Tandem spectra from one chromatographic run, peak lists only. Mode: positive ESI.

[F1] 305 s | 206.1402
76.0844=7 145.9323=7 170.1206=6 188.1305=10 206.1425=100

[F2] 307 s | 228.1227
158.9680=14 159.1875=5 164.9789=17 186.9588=15 193.1544=13 211.1697=16 228.1247=100

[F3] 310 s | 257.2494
117.0965=47 125.0970=34 217.9285=38 241.1599=26 253.0868=32 257.2469=100

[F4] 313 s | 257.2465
80.9506=32 98.1078=19 103.0806=25 139.1142=20 220.1771=30 239.1562=14 240.1970=15 241.0112=30 257.2484=100

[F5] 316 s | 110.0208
77.7691=5 89.5041=25 92.9819=26 98.5144=100 99.0110=26

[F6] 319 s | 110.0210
77.9990=100 82.9991=54 99.0131=61

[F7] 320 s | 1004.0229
120.0829=22 154.0438=19 223.1063=14 229.1143=19 249.1810=20 264.1135=16 300.1729=12 351.1999=25 356.2299=12 395.2032=11 428.2197=15 446.0356=8 468.7442=12 479.9936=13 553.2480=13 584.1529=23 590.1983=17 610.4562=10 626.8137=13 644.3292=12 647.4175=12 675.0969=10 711.1063=9 753.3753=13 795.6053=12 797.8850=16 816.8067=10 857.6984=18 859.4534=10 875.4645=7 918.0646=14 918.4052=20 943.9916=100 944.9982=22 946.0027=10 972.4758=8

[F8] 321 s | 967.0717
186.0766=11 228.1058=7 282.2763=9 302.1257=6 308.1638=6 348.9752=7 350.8783=5 351.0088=5 359.9779=7 410.2095=6 458.2666=9 458.9354=14 518.5807=8 541.3156=5 556.6051=6 634.2846=8 659.5650=6 677.9717=18 699.3019=5 714.4259=9 730.3232=7 766.3624=4 789.9944=8 790.9899=5 814.8955=8 879.4797=9 882.8180=7 921.9267=5 922.0211=100 922.1071=7 922.2411=8 923.0209=17 924.0087=11 925.0197=8 927.3773=5 927.5162=8

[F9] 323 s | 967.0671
159.0892=11 180.1192=9 228.1215=8 248.9994=10 267.1526=6 290.7360=2 292.9509=9 321.9183=7 322.1478=8 373.9537=6 422.1692=12 446.2189=9 492.9914=6 499.3722=8 500.2559=10 514.7683=8 545.9547=11 565.9609=7 580.5305=6 607.6797=7 635.9757=7 677.9839=4 678.9810=9 762.8586=8 767.4138=6 817.7048=4 869.8308=4 893.6683=5 918.9071=3 922.0093=100 922.9772=10 923.0630=9 924.0255=8 925.4750=4

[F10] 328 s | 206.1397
76.0735=25 102.0498=11 113.0623=15 163.0941=16 170.1149=10 188.1284=13 206.1413=100

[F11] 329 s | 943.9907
173.1235=18 228.1164=29 273.9064=4 299.0106=21 356.2420=19 366.1353=18 371.2383=16 381.8687=10 403.8429=14 429.0731=9 473.9059=6 492.2192=8 512.6827=7 548.3057=4 646.7372=13 659.8947=8 662.6177=12 723.6876=17 744.2307=9 771.8193=10 832.9165=18 881.8886=11 922.8454=13 926.3724=12 943.9836=100

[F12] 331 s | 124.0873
97.9315=24 101.1334=5 120.8955=7 124.0883=100

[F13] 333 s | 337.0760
199.9715=17 236.2318=19 277.1433=15 279.2238=26 295.1990=14 302.0345=6 335.2496=26 337.0757=100

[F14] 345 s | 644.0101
209.0278=24 228.2129=5 288.0584=19 338.0227=18 374.9678=24 441.2182=7 587.0021=7 587.9194=11 644.0172=100

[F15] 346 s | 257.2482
177.1653=15 211.0211=7 239.2301=24 257.2509=100

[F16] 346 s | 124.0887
123.0892=60 124.0379=100 124.0934=80

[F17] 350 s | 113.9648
112.9730=36 113.9655=100 114.0179=22 114.0911=50

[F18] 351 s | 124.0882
99.9470=32 124.0889=100

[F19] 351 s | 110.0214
87.0056=18 89.5077=19 98.5136=100 99.6303=6 110.0216=49

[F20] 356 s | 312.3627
85.1061=28 153.1628=18 188.8251=20 253.2142=13 254.8295=16 269.0919=30 279.1212=34 286.2121=5 292.6852=8 312.3639=100

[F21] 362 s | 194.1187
138.9067=15 167.1971=6 172.0429=27 194.1189=100

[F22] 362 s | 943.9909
248.8031=25 265.0847=27 312.7829=5 339.1776=26 352.7058=7 355.7763=7 374.0259=26 404.1959=11 409.9833=7 450.7317=19 493.7815=21 535.7125=24 567.9091=14 632.8771=24 691.2807=20 741.2217=10 742.8605=21 749.9161=14 836.9605=9 870.5719=22 932.1056=12 943.9883=100

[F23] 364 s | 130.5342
99.5133=100 110.5224=44 111.0206=38

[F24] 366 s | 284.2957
207.8730=100 211.9839=16 212.1099=64 265.1782=97 267.2592=97 284.2980=81

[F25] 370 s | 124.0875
124.0879=100

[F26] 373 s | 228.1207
109.9849=3 228.1180=100

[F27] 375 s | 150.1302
109.2535=7 128.9645=27 150.1266=100

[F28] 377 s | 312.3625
91.0559=30 100.1263=34 217.1917=20 226.9833=6 253.1412=5 254.2212=26 270.8910=26 271.2216=12 293.2363=5 312.3594=100

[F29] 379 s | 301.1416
117.9916=42 131.9268=34 133.9263=46 202.0208=56 206.0012=44 242.7896=9 257.2482=100 258.2575=42 299.3079=48

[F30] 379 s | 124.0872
124.0375=22 124.0611=24 124.0861=100

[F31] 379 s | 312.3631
97.0989=3 144.0889=12 248.0485=11 255.1279=12 266.8591=12 293.8796=8 312.3610=100

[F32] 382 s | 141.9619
82.0278=16 97.9690=100 131.9749=21

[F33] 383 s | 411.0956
83.0212=11 119.0897=9 150.0587=10 223.8214=11 226.0717=2 226.8615=6 231.9643=2 267.2188=9 284.7639=8 296.8243=6 297.1734=9 333.8752=6 338.2490=6 341.9889=5 369.1957=8 376.2239=7 411.0909=100

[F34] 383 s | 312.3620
80.9476=91 147.1413=26 196.8696=100 219.1718=38 254.0889=100 292.8805=74

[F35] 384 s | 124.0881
83.0611=13 115.9663=10 124.0886=100

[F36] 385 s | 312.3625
82.9461=15 127.1487=11 127.9726=9 155.1798=15 193.0824=7 224.0602=7 229.1281=8 273.1765=7 289.0362=7 310.3139=9 312.3622=100

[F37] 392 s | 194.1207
90.9638=25 107.0495=29 132.8854=24 153.9406=24 194.1195=100

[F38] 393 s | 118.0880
81.5729=8 118.0888=100

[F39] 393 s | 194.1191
148.5535=4 158.3702=6 194.1201=100

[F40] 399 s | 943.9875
124.0352=11 131.1225=7 265.1106=22 269.9154=11 500.8116=13 513.1588=26 690.7623=14 846.7256=19 854.7123=16 882.9650=28 902.7828=7 943.9930=100

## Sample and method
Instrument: maXis
Run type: blank
Dataset: skin swabs
Tags: skin swabs, lesions
MassIVE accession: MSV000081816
